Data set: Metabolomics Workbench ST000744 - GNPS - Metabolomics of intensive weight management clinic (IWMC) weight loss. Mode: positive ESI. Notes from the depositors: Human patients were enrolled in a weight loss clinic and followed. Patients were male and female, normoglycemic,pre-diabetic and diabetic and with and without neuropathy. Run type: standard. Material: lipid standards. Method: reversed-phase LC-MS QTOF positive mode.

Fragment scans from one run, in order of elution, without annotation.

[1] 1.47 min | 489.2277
105.0704 / 21
119.0508 / 5
247.0938 / 1
249.1130 / 6
265.0988 / 1
293.0982 / 3
301.1568 / 1
369.1675 / 12
383.1534 / 3
386.9210 / 1
426.8835 / 2
427.9361 / 1
428.9905 / 4
429.0591 / 2
429.2674 / 3
431.2368 / 1
472.2986 / 2
489.2277 / 100

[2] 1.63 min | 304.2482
69.0724 / 25
83.0853 / 2
91.0564 / 3
98.9770 / 3
104.9927 / 3
111.1177 / 76
113.0597 / 18
175.0206 / 4
199.1693 / 100
212.2392 / 5
231.0762 / 4
243.9855 / 2
262.9826 / 11
269.1395 / 3
286.1796 / 4
287.1463 / 8
287.2243 / 40
304.2496 / 39

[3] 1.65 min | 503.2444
59.0663 / 2
105.0717 / 14
119.0461 / 2
119.0864 / 22
121.0619 / 2
133.0688 / 2
225.1102 / 2
247.0960 / 2
249.1133 / 3
301.1462 / 2
369.1740 / 5
383.1824 / 12
414.8827 / 1
420.9751 / 4
422.9308 / 1
440.9199 / 1
486.3483 / 8
503.2447 / 100

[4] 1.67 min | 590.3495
88.1132 / 22
119.0829 / 1
133.0901 / 1
247.1975 / 1
291.2275 / 2
427.2930 / 1
427.3177 / 2
447.2761 / 2
503.2393 / 3
510.4341 / 1
530.1278 / 1
573.3743 / 3
573.3995 / 2
573.4285 / 1
588.4465 / 1
590.3479 / 100

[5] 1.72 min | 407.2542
57.0708 / 1
59.0635 / 2
85.1009 / 3
87.0565 / 2
98.9824 / 3
129.0508 / 5
129.1019 / 13
155.0105 / 28
208.0286 / 3
222.8864 / 3
242.9863 / 1
253.2496 / 4
282.0568 / 6
286.9714 / 8
301.1424 / 18
362.9597 / 2
390.3154 / 1
407.2564 / 100

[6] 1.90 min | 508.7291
102.1256 / 46
184.0709 / 15
491.3027 / 100
492.3466 / 25

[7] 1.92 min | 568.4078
104.1079 / 2
184.0732 / 12
492.3452 / 7
510.3557 / 100
568.4090 / 14

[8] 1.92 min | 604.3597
88.0740 / 13
88.1131 / 100
104.1034 / 8
185.0791 / 4
214.2487 / 6
313.2647 / 21
441.2923 / 12
441.3138 / 36
441.3385 / 16
455.3226 / 4
517.2477 / 4
534.3631 / 9
569.3371 / 5
587.3860 / 24

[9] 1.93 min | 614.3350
104.1070 / 5
146.9819 / 2
262.0809 / 1
327.2945 / 3
336.1300 / 1
415.2571 / 1
451.2188 / 23
473.2667 / 35
498.2787 / 1
511.2318 / 2
516.3640 / 2
532.3397 / 100
552.2943 / 1
554.3182 / 10
612.3800 / 1
614.3406 / 97

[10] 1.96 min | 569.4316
104.1075 / 2
184.0729 / 9
185.0760 / 2
493.3463 / 6
510.3542 / 13
511.3586 / 100

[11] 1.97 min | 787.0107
104.1074 / 2
473.2654 / 20
474.2720 / 1
532.3351 / 100
533.3399 / 5
727.2819 / 1
787.0104 / 29

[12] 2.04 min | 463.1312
149.0452 / 12
167.0556 / 7
207.0319 / 34
223.0637 / 70
225.0435 / 5
265.0187 / 6
267.0010 / 11
281.0511 / 100
297.0826 / 59
301.1394 / 8
342.0124 / 5
355.0723 / 30
371.1010 / 35
429.0916 / 6
430.0985 / 5
445.1191 / 6
446.1159 / 7
463.1324 / 28

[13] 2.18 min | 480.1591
88.1126 / 3
149.0445 / 11
167.0549 / 7
191.0007 / 2
207.0324 / 34
223.0634 / 78
241.0749 / 3
265.0194 / 5
266.9985 / 12
281.0517 / 100
297.0833 / 59
341.0202 / 4
355.0718 / 32
371.1008 / 42
429.0946 / 6
445.1191 / 17
463.1299 / 67
480.1601 / 26

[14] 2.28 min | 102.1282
53.0061 / 1
57.0744 / 1
58.0696 / 2
60.0473 / 65
60.0837 / 23
74.0984 / 1
84.0842 / 1
102.1294 / 100

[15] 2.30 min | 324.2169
97.1025 / 2
101.0628 / 3
113.0591 / 4
115.0770 / 5
135.0818 / 3
149.0215 / 9
149.0294 / 13
203.9487 / 2
205.0923 / 7
256.9652 / 4
263.9925 / 1
279.0919 / 6
279.1055 / 3
279.1630 / 13
289.1599 / 3
289.2002 / 6
324.2138 / 100

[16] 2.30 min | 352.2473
59.0621 / 5
74.0985 / 100
88.1134 / 5
101.0579 / 1
107.0816 / 1
149.0178 / 4
279.0926 / 4
279.1051 / 4
289.8594 / 2
289.8990 / 1
334.2763 / 2
352.2502 / 64

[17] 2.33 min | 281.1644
57.0726 / 1
65.0437 / 2
93.0345 / 1
121.0287 / 4
122.0309 / 5
123.0326 / 5
149.0236 / 55
150.0265 / 80
151.0278 / 100
198.0815 / 1
205.0834 / 4
206.0898 / 6
207.0911 / 24
263.1606 / 3
281.1639 / 26

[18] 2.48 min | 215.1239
69.9627 / 8
71.9432 / 5
89.0353 / 7
113.9512 / 100
123.0849 / 4
131.0835 / 13
131.9640 / 11
142.0690 / 3
154.9337 / 6
154.9769 / 82
155.9969 / 6
172.9462 / 4
173.0907 / 6
173.1286 / 19
173.9764 / 4
174.0157 / 6
197.1078 / 3
215.1271 / 50

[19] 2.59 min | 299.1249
59.0624 / 19
83.0892 / 7
96.9507 / 19
130.9395 / 79
150.0277 / 7
152.0329 / 7
153.0120 / 17
156.1054 / 22
187.0010 / 100
189.1688 / 8
243.0538 / 15
243.0630 / 40
247.2448 / 9
280.9124 / 6
281.2531 / 6
282.1984 / 13
282.2774 / 39
299.1288 / 93

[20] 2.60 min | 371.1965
59.0635 / 54
101.0580 / 6
111.0503 / 14
129.0600 / 9
137.0931 / 5
166.9517 / 8
198.1324 / 3
241.1874 / 21
268.9737 / 27
270.1128 / 13
271.9428 / 44
335.2680 / 18
371.1920 / 100

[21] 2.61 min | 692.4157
119.0863 / 5
133.0638 / 2
259.1721 / 1
279.1319 / 1
295.1140 / 1
301.1472 / 1
302.1452 / 2
413.2726 / 2
541.3252 / 3
545.2527 / 7
563.2601 / 12
601.3290 / 3
619.3146 / 2
675.3846 / 100
675.4460 / 1
692.4141 / 59

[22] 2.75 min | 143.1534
59.0631 / 15
60.0481 / 6
84.0811 / 10
101.1092 / 14
102.0911 / 12
125.1031 / 3
143.1541 / 100

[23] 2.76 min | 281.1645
57.0732 / 1
65.0375 / 2
66.0442 / 1
94.0379 / 2
98.9744 / 2
121.0307 / 4
122.0317 / 3
123.0340 / 3
149.0236 / 57
150.0268 / 82
151.0286 / 100
161.0392 / 2
205.0824 / 3
206.0909 / 6
207.0906 / 24
281.1673 / 23

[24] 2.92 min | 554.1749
73.0482 / 2
207.0323 / 8
223.0632 / 20
266.9994 / 15
281.0512 / 17
297.0823 / 5
341.0167 / 3
355.0693 / 61
371.1009 / 100
429.0891 / 2
445.1190 / 2
503.1074 / 1
519.1393 / 5
537.1501 / 10
554.1758 / 30

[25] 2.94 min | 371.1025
59.0626 / 77
73.0512 / 8
84.0893 / 5
111.0445 / 5
129.0550 / 18
147.0612 / 9
164.9564 / 7
166.9522 / 10
241.1857 / 10
250.9696 / 11
259.1924 / 5
265.0269 / 9
266.9989 / 72
268.9788 / 33
281.0481 / 13
308.9643 / 5
355.0716 / 100
371.1038 / 58

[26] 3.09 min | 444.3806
59.0629 / 30
88.1111 / 2
139.1117 / 1
185.1179 / 9
297.2417 / 1
301.1362 / 1
301.1545 / 1
309.2091 / 11
310.2139 / 37
315.2501 / 3
324.2302 / 2
328.2166 / 1
329.2921 / 1
340.0115 / 1
384.2454 / 4
409.2558 / 2
427.3782 / 17
444.3792 / 100

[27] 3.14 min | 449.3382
59.0627 / 46
104.9925 / 5
171.1505 / 1
315.2261 / 5
367.2811 / 54
375.2448 / 1
389.2637 / 13
449.3372 / 100

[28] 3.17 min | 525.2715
213.0049 / 5
367.2859 / 4
391.2126 / 18
405.2276 / 3
465.2501 / 100
483.2699 / 1
525.2731 / 48

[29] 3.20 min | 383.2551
81.0700 / 7
95.0857 / 1
109.1012 / 2
145.1003 / 5
149.1280 / 2
185.1299 / 3
197.1269 / 2
229.1546 / 3
245.2273 / 6
301.1418 / 100
309.2130 / 21
323.2093 / 2
323.2258 / 5
324.2365 / 2
365.3196 / 4
383.2557 / 83

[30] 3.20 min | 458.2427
88.1119 / 3
113.9499 / 3
145.9751 / 3
153.0191 / 3
169.9790 / 4
187.9855 / 3
205.9954 / 18
322.1591 / 3
324.1879 / 44
327.2883 / 18
327.3133 / 3
398.2092 / 3
398.2395 / 5
423.3093 / 6
440.2423 / 28
441.3288 / 5
441.3477 / 3
458.2396 / 100

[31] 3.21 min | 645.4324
301.1413 / 100
367.2575 / 1
367.2818 / 11
451.1993 / 1
541.2410 / 1
645.4325 / 21

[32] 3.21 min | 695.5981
350.3059 / 3
351.3070 / 100
580.5381 / 19
695.6016 / 50

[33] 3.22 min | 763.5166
309.2097 / 15
383.2452 / 10
401.2524 / 15
419.1999 / 1
419.2256 / 11
475.2976 / 5
615.4108 / 2
616.4139 / 11
635.4910 / 19
653.4801 / 2
653.5059 / 9
653.5234 / 3
653.5336 / 3
690.4540 / 22
701.2526 / 2
727.5392 / 45
761.0809 / 3
763.5096 / 100

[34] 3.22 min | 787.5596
309.2099 / 19
327.2273 / 1
383.2461 / 8
401.2570 / 4
425.2610 / 1
443.2657 / 82
635.4734 / 1
635.4987 / 5
653.5011 / 5
727.5402 / 35
787.5590 / 100

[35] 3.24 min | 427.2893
105.0273 / 4
149.0206 / 3
157.0322 / 2
175.0458 / 17
185.1189 / 2
262.9854 / 2
293.2346 / 6
307.2456 / 2
323.0219 / 2
324.3331 / 2
341.1468 / 2
344.9885 / 3
367.2755 / 7
368.2778 / 4
368.2935 / 4
383.1864 / 5
409.2783 / 8
427.2872 / 100

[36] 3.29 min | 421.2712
59.0630 / 2
113.0013 / 16
143.1139 / 2
169.0258 / 84
171.1451 / 1
198.9605 / 4
231.0135 / 4
236.9832 / 2
256.9726 / 2
256.9994 / 10
300.9997 / 2
305.0949 / 2
314.0221 / 2
326.0487 / 2
338.9688 / 4
338.9998 / 1
361.1696 / 4
421.2711 / 100

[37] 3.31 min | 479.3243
59.0629 / 28
88.0766 / 2
88.1137 / 82
89.1167 / 19
391.2918 / 1
413.2708 / 2
479.3237 / 100

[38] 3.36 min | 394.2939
57.0738 / 8
116.1454 / 12
135.0813 / 5
149.0249 / 61
150.0258 / 87
151.0281 / 100
152.0332 / 37
167.0397 / 5
168.0359 / 18
169.0412 / 17
170.0380 / 8
195.1273 / 11
207.0833 / 7
229.9310 / 7
261.1569 / 6
281.1652 / 16
282.1705 / 19
377.3213 / 7

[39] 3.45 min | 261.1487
88.1140 / 6
98.9755 / 100
99.9772 / 17
116.9845 / 7
140.0016 / 27
141.0042 / 9
141.0406 / 11
158.0104 / 6
158.9967 / 19
159.0337 / 18
159.9984 / 13
160.0347 / 22
200.0213 / 5
200.0612 / 8
201.0277 / 8
201.0665 / 9
226.1756 / 11
242.9789 / 7

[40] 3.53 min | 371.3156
57.0761 / 19
59.0629 / 49
83.0486 / 16
88.1115 / 4
101.0656 / 30
111.0422 / 49
129.0558 / 100
141.0872 / 3
147.0672 / 45
166.9567 / 21
241.1776 / 34
259.1968 / 31
266.9938 / 4
268.9727 / 29
268.9924 / 13
354.3633 / 41

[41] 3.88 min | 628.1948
73.0488 / 2
149.0445 / 1
207.0324 / 6
223.0637 / 23
241.0748 / 3
266.9996 / 17
281.0515 / 17
297.0822 / 7
341.0183 / 16
355.0706 / 86
371.1021 / 100
389.1108 / 2
429.0896 / 14
445.1207 / 28
577.1276 / 1
593.1579 / 9
611.1687 / 6
628.1954 / 85

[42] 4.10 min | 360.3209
88.1131 / 2
105.0339 / 11
128.9543 / 1
156.9676 / 1
163.0757 / 55
196.9355 / 1
214.9545 / 10
240.9897 / 1
258.9581 / 1
301.1416 / 36
302.1438 / 7
325.2016 / 1
325.2315 / 3
343.0998 / 4
343.1563 / 16
343.2378 / 3
343.2860 / 1
360.3254 / 100

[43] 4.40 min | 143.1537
59.0630 / 11
60.0480 / 4
60.0814 / 1
83.0010 / 1
84.0821 / 6
101.1085 / 14
102.0932 / 9
125.1074 / 2
143.1542 / 100

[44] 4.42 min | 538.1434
207.0309 / 38
223.0632 / 89
225.0391 / 3
265.0185 / 4
281.0512 / 100
283.0345 / 3
297.0846 / 18
299.0638 / 21
326.9653 / 5
400.9893 / 3
415.0338 / 6
431.0641 / 4
480.2541 / 6
493.9603 / 3
503.1104 / 13
521.1151 / 45
521.4544 / 3
538.1462 / 66

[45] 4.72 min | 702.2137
207.0316 / 3
223.0634 / 12
266.9991 / 8
281.0514 / 13
297.0828 / 8
315.0919 / 3
341.0166 / 22
355.0706 / 47
371.1017 / 52
429.0886 / 38
445.1201 / 40
463.1320 / 2
503.1081 / 2
519.1386 / 3
651.1424 / 2
667.1735 / 14
685.1887 / 3
702.2137 / 100

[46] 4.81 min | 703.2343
223.0638 / 23
224.0632 / 13
266.9999 / 15
281.0512 / 27
282.0512 / 19
297.0822 / 17
298.0849 / 13
341.0173 / 39
342.0188 / 36
355.0710 / 82
356.0719 / 87
371.1011 / 82
372.1025 / 100
429.0896 / 45
430.0893 / 82
445.1203 / 46
446.1212 / 93
668.1777 / 49

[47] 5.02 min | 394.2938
71.0878 / 2
116.1413 / 11
121.0283 / 5
149.0235 / 30
150.0270 / 39
151.0274 / 42
152.0307 / 15
168.0340 / 5
169.0395 / 4
170.0399 / 4
229.9331 / 3
271.9696 / 3
281.1584 / 5
282.1728 / 6
359.2852 / 3
377.2416 / 3
377.3286 / 16
394.2968 / 100

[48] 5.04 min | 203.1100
60.0463 / 11
82.9983 / 81
101.0083 / 86
102.0071 / 11
102.0904 / 41
102.1254 / 11
102.9677 / 13
123.0850 / 11
128.9551 / 17
143.0154 / 27
143.0540 / 100
151.0750 / 16
161.0663 / 12
161.0957 / 39
161.9702 / 15
170.1079 / 11
173.1099 / 17
186.1222 / 25

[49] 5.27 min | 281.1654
65.0405 / 1
93.0347 / 1
121.0281 / 3
122.0322 / 4
123.0332 / 3
149.0231 / 53
150.0265 / 79
151.0284 / 100
205.0853 / 4
206.0895 / 8
207.0907 / 18
248.9942 / 1
281.1650 / 26

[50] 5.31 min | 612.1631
207.0319 / 9
223.0634 / 20
225.0441 / 1
265.0207 / 2
266.9991 / 5
281.0514 / 67
297.0814 / 40
299.0610 / 7
355.0707 / 68
371.0990 / 7
373.0779 / 6
487.0489 / 1
595.1385 / 20
612.1635 / 100

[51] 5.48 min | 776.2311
207.0323 / 2
221.0839 / 1
223.0633 / 5
266.9997 / 6
281.0527 / 15
297.0830 / 6
341.0188 / 13
355.0714 / 34
371.1030 / 38
389.1139 / 3
415.0380 / 2
429.0903 / 20
445.1212 / 23
503.1070 / 17
519.1416 / 6
725.1672 / 1
741.1960 / 18
776.2344 / 100

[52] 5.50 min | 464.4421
74.0977 / 100
141.1613 / 4
147.0607 / 2
149.0215 / 9
149.0352 / 4
252.2707 / 2
264.2675 / 65
264.3014 / 2
282.2877 / 9
339.3362 / 5
339.3574 / 7
429.0836 / 3
434.4226 / 4
446.4239 / 3
447.3408 / 28
447.3823 / 2
462.9254 / 2
464.4378 / 60

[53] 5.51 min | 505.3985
59.0622 / 32
115.0855 / 3
149.0210 / 8
150.0324 / 3
385.0034 / 3
505.3992 / 100

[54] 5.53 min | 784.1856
433.0954 / 1
457.2837 / 1
784.1897 / 100

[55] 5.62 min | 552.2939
59.0603 / 2
59.0657 / 8
88.1103 / 2
149.0181 / 1
162.1297 / 4
167.9910 / 12
266.9915 / 3
281.0603 / 1
309.2507 / 4
355.0768 / 30
371.0982 / 10
387.9196 / 1
445.1205 / 11
476.2311 / 67
494.2375 / 38
517.3712 / 6
552.2928 / 100

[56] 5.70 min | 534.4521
88.1126 / 34
102.1267 / 1
129.0480 / 1
143.1173 / 2
143.1564 / 2
144.1114 / 3
174.1255 / 1
256.9703 / 1
369.0085 / 3
397.0418 / 7
414.3251 / 7
439.1271 / 9
457.2817 / 9
474.2765 / 1
475.2775 / 2
517.2155 / 3
517.3383 / 22
534.4451 / 100

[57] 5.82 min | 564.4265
102.9856 / 3
120.9952 / 16
133.0864 / 2
167.1808 / 4
193.0164 / 16
211.0275 / 6
221.1403 / 2
285.1683 / 3
286.1571 / 1
286.1743 / 4
289.1816 / 15
361.2077 / 11
379.2177 / 11
417.3343 / 2
504.2208 / 5
547.3340 / 6
547.4049 / 65
564.4314 / 100

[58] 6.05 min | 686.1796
149.0229 / 16
167.0340 / 4
205.0850 / 5
207.0311 / 3
223.0632 / 8
266.9988 / 6
279.1592 / 18
281.0510 / 15
297.0828 / 7
341.0183 / 3
355.0705 / 55
371.1021 / 50
373.0789 / 4
391.2851 / 52
408.3098 / 2
429.0899 / 8
669.1580 / 3
686.1834 / 100

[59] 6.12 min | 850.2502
207.0315 / 1
221.0839 / 1
223.0629 / 3
266.9980 / 5
281.0503 / 10
297.0826 / 4
341.0172 / 11
355.0697 / 41
371.1008 / 33
415.0358 / 2
429.0880 / 17
445.1193 / 21
463.1303 / 1
503.1040 / 7
519.1368 / 4
577.1235 / 3
815.2114 / 19
850.2491 / 100

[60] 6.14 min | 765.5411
458.2314 / 2
579.5443 / 6
580.5388 / 37
680.5049 / 23
723.6206 / 1
736.5469 / 3
739.5574 / 12
739.5875 / 12
740.5553 / 3
747.5372 / 2
765.5441 / 100

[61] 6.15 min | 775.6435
184.0732 / 19
717.5892 / 100
775.6432 / 19

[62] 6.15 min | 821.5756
556.5059 / 10
658.4650 / 1
680.5003 / 24
739.5648 / 100
821.5729 / 99

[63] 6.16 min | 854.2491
343.0134 / 3
355.0679 / 5
356.0692 / 5
357.0688 / 11
358.0674 / 3
359.0685 / 2
371.1010 / 4
372.1042 / 5
373.1018 / 8
374.1004 / 3
375.0968 / 2
431.0844 / 4
446.1241 / 3
447.1154 / 5
449.1152 / 2
505.1062 / 3
819.2104 / 12
854.2440 / 100

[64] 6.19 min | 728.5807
184.0742 / 17
516.5099 / 4
534.5217 / 3
556.5095 / 10
680.4971 / 21
699.0393 / 1
717.5858 / 100
718.6039 / 3
728.5776 / 39

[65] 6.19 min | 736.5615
294.2822 / 1
469.8013 / 2
470.3107 / 1
516.5187 / 5
517.5197 / 1
534.5259 / 6
670.4546 / 1
696.4684 / 2
707.0269 / 6
707.5216 / 1
734.2151 / 1
736.5632 / 100

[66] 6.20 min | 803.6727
86.0988 / 1
184.0761 / 3
301.1415 / 3
413.2667 / 100
445.1964 / 2
446.2105 / 6
532.2291 / 5
533.2250 / 1
716.4617 / 8
716.4914 / 2
717.6107 / 1
718.5654 / 2
718.6069 / 7
740.5673 / 3
743.5762 / 4
774.0667 / 2
774.5419 / 1
803.6803 / 32

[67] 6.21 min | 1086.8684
184.0737 / 13
556.4900 / 1
556.5266 / 4
680.4371 / 2
680.4935 / 17
680.5458 / 3
717.5982 / 100
718.5695 / 2
718.5978 / 7
739.5651 / 59
739.5906 / 24
740.5783 / 21
820.0783 / 3
1057.0212 / 4
1086.8676 / 88

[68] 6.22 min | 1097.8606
556.5067 / 4
680.4985 / 15
681.5148 / 1
739.5684 / 100
740.5752 / 9
1097.8696 / 59

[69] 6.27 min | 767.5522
579.5356 / 6
580.5382 / 37
581.5417 / 26
582.5441 / 98
767.5517 / 100

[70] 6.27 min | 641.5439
59.0618 / 11
301.1559 / 1
624.4146 / 6
641.5391 / 100

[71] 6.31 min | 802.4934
223.9711 / 4
445.1995 / 10
463.2042 / 1
532.2315 / 15
532.2668 / 1
579.5256 / 1
579.5467 / 1
715.4602 / 34
802.4937 / 100

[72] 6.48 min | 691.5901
301.1409 / 27
413.2661 / 100
691.5942 / 4

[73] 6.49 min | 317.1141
67.0569 / 1
98.9731 / 4
256.9623 / 18
282.2481 / 3
299.2616 / 6
317.1170 / 100

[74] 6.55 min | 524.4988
135.1209 / 1
224.2361 / 5
236.2363 / 64
254.2458 / 9
270.2737 / 2
476.4740 / 1
476.4925 / 5
488.4840 / 12
506.4941 / 100
507.4800 / 3
